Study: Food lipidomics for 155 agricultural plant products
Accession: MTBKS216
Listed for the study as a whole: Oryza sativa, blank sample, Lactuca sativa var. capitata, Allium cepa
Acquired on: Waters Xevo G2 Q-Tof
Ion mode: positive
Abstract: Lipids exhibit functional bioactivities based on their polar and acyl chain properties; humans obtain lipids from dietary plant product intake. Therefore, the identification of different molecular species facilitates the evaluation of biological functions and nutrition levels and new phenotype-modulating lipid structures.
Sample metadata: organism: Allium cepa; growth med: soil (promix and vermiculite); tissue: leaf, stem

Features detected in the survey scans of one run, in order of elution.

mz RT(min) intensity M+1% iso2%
392.286 11.92 1.1e3 - -
129.103 11.92 6.6e2 - -
758.540 11.93 5.8e2 - -
893.541 11.93 4.2e2 70 -
241.203 11.93 4.2e2 - -
921.934 11.93 3.5e2 - -
118.086 11.94 4.2e2 - -
338.338 11.94 3.1e2 - -
279.159 11.94 5.3e2 - -
167.032 11.94 3.5e2 - -
190.957 11.94 1.1e3 - -
695.466 11.94 2.9e2 - -
241.701 11.94 2.5e2 - -
782.571 11.95 6.9e2 - -
872.603 11.95 4.0e2 - -
920.920 11.95 4.3e2 - -
892.535 11.96 2.7e2 - -
758.586 11.96 2.5e2 - -
171.149 11.96 2.9e2 - -
714.504 11.97 5.0e2 - -
712.475 11.97 3.7e2 - -
241.202 11.97 3.0e2 - -
688.490 11.97 3.6e2 - -
125.109 11.97 2.7e2 - -
188.203 11.97 5.8e2 - -
199.174 11.97 4.1e2 - -
893.527 11.97 3.1e2 - -
691.526 11.97 2.6e2 - -
392.281 11.98 4.6e2 - -
690.477 11.98 4.1e2 - -
982.946 11.99 4.6e2 - -
872.574 12.00 7.2e2 - -
188.957 12.01 1.1e3 - -
893.543 12.01 4.1e2 83 -
690.518 12.01 4.3e2 - -
782.553 12.01 3.6e2 - -
279.161 12.01 3.4e2 - -
338.339 12.01 2.7e2 - -
871.579 12.02 6.5e2 - -
536.446 12.02 5.3e2 - -
147.937 12.02 4.7e2 - -
758.571 12.02 3.6e2 - -
171.150 12.02 4.3e2 - -
198.156 12.02 3.0e2 - -
149.930 12.03 1.1e3 - -
392.297 12.03 3.3e2 - -
111.090 12.04 5.4e2 - -
690.502 12.04 4.7e2 - -
169.132 12.04 2.9e2 - -
756.569 12.05 3.9e2 - -
199.166 12.05 3.4e2 - -
782.566 12.05 3.3e2 - -
871.565 12.06 6.8e2 - -
392.290 12.06 5.4e2 - -
241.203 12.06 4.2e2 - -
188.961 12.07 4.7e2 - -
712.491 12.07 3.3e2 - -
280.164 12.07 3.1e2 - -
125.102 12.08 3.2e2 - -
167.035 12.08 3.9e2 - -
688.502 12.08 3.1e2 - -
691.517 12.08 3.1e2 - -
536.437 12.09 4.0e2 - -
111.092 12.09 3.4e2 - -
690.505 12.10 4.6e2 70 -
338.332 12.10 4.1e2 - -
167.030 12.10 2.8e2 - -
893.541 12.10 6.0e2 - -
129.103 12.11 5.9e2 - -
872.570 12.11 5.2e2 - -
207.157 12.11 3.7e2 - -
892.531 12.11 2.6e2 - -
149.023 12.11 1.2e3 - -
188.958 12.11 7.5e2 - -
147.931 12.11 1.1e3 - -
118.085 12.11 3.8e2 - -
139.121 12.11 2.8e2 - -
199.169 12.12 3.2e2 - -
111.088 12.12 2.7e2 - -
188.955 12.14 7.9e2 - -
871.570 12.14 7.1e2 - -
536.445 12.14 2.8e2 - -
893.527 12.14 2.8e2 - -
111.092 12.14 6.0e2 - -
118.089 12.14 3.9e2 - -
782.537 12.14 3.7e2 - -
129.098 12.14 3.3e2 - -
125.108 12.15 2.7e2 - -
871.593 12.16 6.4e2 - -
873.603 12.16 2.9e2 - -
171.136 12.17 3.5e2 - -
714.509 12.17 5.8e2 40 -
782.561 12.18 3.8e2 - -
170.129 12.18 1.0e3 - -
279.165 12.18 3.5e2 - -
690.504 12.19 6.6e2 - -
279.162 12.20 3.7e2 - -
413.255 12.20 2.9e2 - -
171.146 12.21 6.9e2 - -
149.923 12.21 6.2e2 - -
